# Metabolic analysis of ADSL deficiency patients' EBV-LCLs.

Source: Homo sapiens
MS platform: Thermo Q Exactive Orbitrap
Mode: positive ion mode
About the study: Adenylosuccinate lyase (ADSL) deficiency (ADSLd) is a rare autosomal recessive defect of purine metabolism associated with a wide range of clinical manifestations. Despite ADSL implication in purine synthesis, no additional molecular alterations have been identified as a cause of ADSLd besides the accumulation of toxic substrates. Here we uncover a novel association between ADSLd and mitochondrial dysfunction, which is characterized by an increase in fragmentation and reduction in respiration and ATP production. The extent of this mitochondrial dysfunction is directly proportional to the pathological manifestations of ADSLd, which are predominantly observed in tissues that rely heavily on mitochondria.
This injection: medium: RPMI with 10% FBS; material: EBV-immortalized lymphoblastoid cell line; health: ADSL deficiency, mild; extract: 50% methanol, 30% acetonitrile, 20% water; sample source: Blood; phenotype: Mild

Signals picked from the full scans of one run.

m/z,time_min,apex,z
220.133,21.22,8.4e4,-
267.172,21.22,7.8e4,-
155.070,21.22,7.7e4,-
258.170,21.22,7.5e4,-
169.122,21.22,7.4e4,-
305.174,21.22,7.2e4,-
452.395,21.24,2.9e5,1
380.337,21.24,2.0e5,-
237.196,21.24,1.8e5,-
336.311,21.24,1.5e5,-
182.081,21.24,7.9e4,-
223.169,21.24,7.7e4,-
394.353,21.26,4.5e5,1
360.047,21.26,1.6e5,-
318.264,21.26,1.3e5,-
139.050,21.26,1.2e5,-
224.164,21.26,1.1e5,-
254.175,21.26,9.5e4,-
270.170,21.26,9.0e4,-
212.165,21.26,8.2e4,-
408.368,21.28,3.5e5,1
218.110,21.28,1.5e5,-
265.143,21.28,1.0e5,-
214.144,21.28,9.4e4,-
207.138,21.28,8.8e4,-
268.191,21.28,8.5e4,-
227.175,21.28,8.2e4,-
239.164,21.28,8.1e4,-
269.175,21.28,8.0e4,-
247.227,21.28,7.8e4,-
209.165,21.28,7.6e4,-
350.326,21.30,3.9e5,1
288.253,21.30,2.8e5,-
267.159,21.30,1.4e5,-
225.148,21.30,1.3e5,-
230.248,21.30,1.2e5,-
249.149,21.30,9.7e4,-
366.227,21.30,8.6e4,-
350.232,21.30,8.4e4,-
335.221,21.30,7.9e4,-
165.091,21.30,7.5e4,-
364.342,21.32,2.2e5,1
251.175,21.32,2.1e5,-
235.169,21.32,1.4e5,-
210.113,21.32,8.2e4,-
237.185,21.32,7.8e4,-
192.138,21.32,7.4e4,-
152.107,21.32,7.2e4,-
215.023,21.35,1.1e5,-
233.154,21.35,1.0e5,-
261.242,21.35,9.7e4,-
316.285,21.35,9.0e4,-
195.138,21.35,8.4e4,-
221.154,21.35,8.1e4,-
98.984,21.37,4.0e5,-
181.122,21.37,1.6e5,-
289.274,21.37,8.6e4,-
254.994,21.37,7.8e4,-
306.300,21.39,1.4e5,-
290.186,21.39,1.0e5,-
292.284,21.39,9.1e4,-
238.180,21.39,8.7e4,-
149.023,21.41,5.6e5,-
200.201,21.41,1.8e5,-
301.141,21.41,1.2e5,-
226.144,21.41,1.0e5,-
272.258,21.41,9.4e4,-
239.128,21.41,8.4e4,-
258.279,21.41,7.2e4,-
208.170,21.43,1.3e5,-
139.050,21.43,1.2e5,-
205.086,21.43,1.1e5,-
209.154,21.43,9.2e4,-
85.051,21.45,1.3e5,-
99.067,21.45,8.7e4,-
139.075,21.45,8.0e4,-
211.108,21.45,7.6e4,-
98.984,21.51,3.9e5,-
226.180,21.54,1.3e5,-
139.050,21.54,1.1e5,-
228.196,21.56,1.0e5,-
244.191,21.56,9.1e4,-
220.170,21.58,1.8e5,-
139.050,21.60,1.2e5,-
247.180,21.60,9.4e4,-
183.078,21.60,7.3e4,-
146.060,21.62,8.5e4,-
392.287,21.62,7.4e4,-
375.138,21.62,7.3e4,-
118.065,21.64,7.3e4,-
98.984,21.66,4.6e5,-
168.069,21.66,8.1e4,-
151.087,21.68,7.8e4,-
139.123,21.71,1.1e5,-
250.988,21.73,2.2e5,-
212.065,21.73,8.6e4,-
289.252,21.77,7.7e4,-
181.170,21.79,1.8e5,-
167.154,21.79,8.0e4,-
288.290,21.81,1.3e5,-
87.044,21.83,8.5e4,-
139.050,21.85,1.2e5,-
195.186,21.88,7.9e4,-
680.480,21.92,1.1e5,-
247.129,21.94,8.4e4,-
139.050,21.96,1.2e5,-
189.997,22.04,8.5e4,-
212.063,22.09,9.9e4,-
212.105,22.11,1.4e5,-
139.050,22.11,1.2e5,-
681.483,22.11,7.4e4,-
98.984,22.13,3.7e5,-
152.036,22.13,7.3e4,-
231.134,22.15,8.1e4,-
169.134,22.19,7.3e4,-
242.914,22.28,8.2e4,-
98.984,22.32,3.9e5,-
212.105,22.32,1.2e5,-
139.050,22.32,1.2e5,-
414.850,22.32,7.9e4,-
139.050,22.47,1.3e5,-
98.984,22.53,3.5e5,-
240.159,22.57,7.3e4,-
292.908,22.68,1.1e5,-
139.050,22.81,1.3e5,-
144.976,22.96,7.9e4,-
98.984,23.02,3.9e5,-
315.301,23.04,1.0e5,-
252.159,23.08,7.7e4,-
98.984,23.10,3.6e5,-
214.253,23.21,1.1e5,-
139.050,23.23,1.2e5,-
139.050,23.34,1.2e5,-
212.106,23.34,1.1e5,-
98.984,23.53,3.5e5,-
333.334,23.55,8.4e4,-
332.331,23.61,3.1e5,-
139.050,23.61,1.2e5,-
98.984,23.65,3.1e5,-
212.085,23.78,9.7e4,-
98.984,23.93,3.5e5,-
167.082,23.93,1.5e5,-
98.984,24.06,2.9e5,-
235.169,24.10,7.7e4,-
98.984,24.14,3.0e5,-
167.082,24.16,1.2e5,-
212.085,24.21,9.5e4,-
139.050,24.35,1.1e5,-
212.087,24.38,8.1e4,-
212.106,24.40,9.4e4,-
98.984,24.46,3.2e5,-
139.050,24.54,1.2e5,-
212.103,24.67,9.4e4,-
98.984,24.71,2.9e5,-
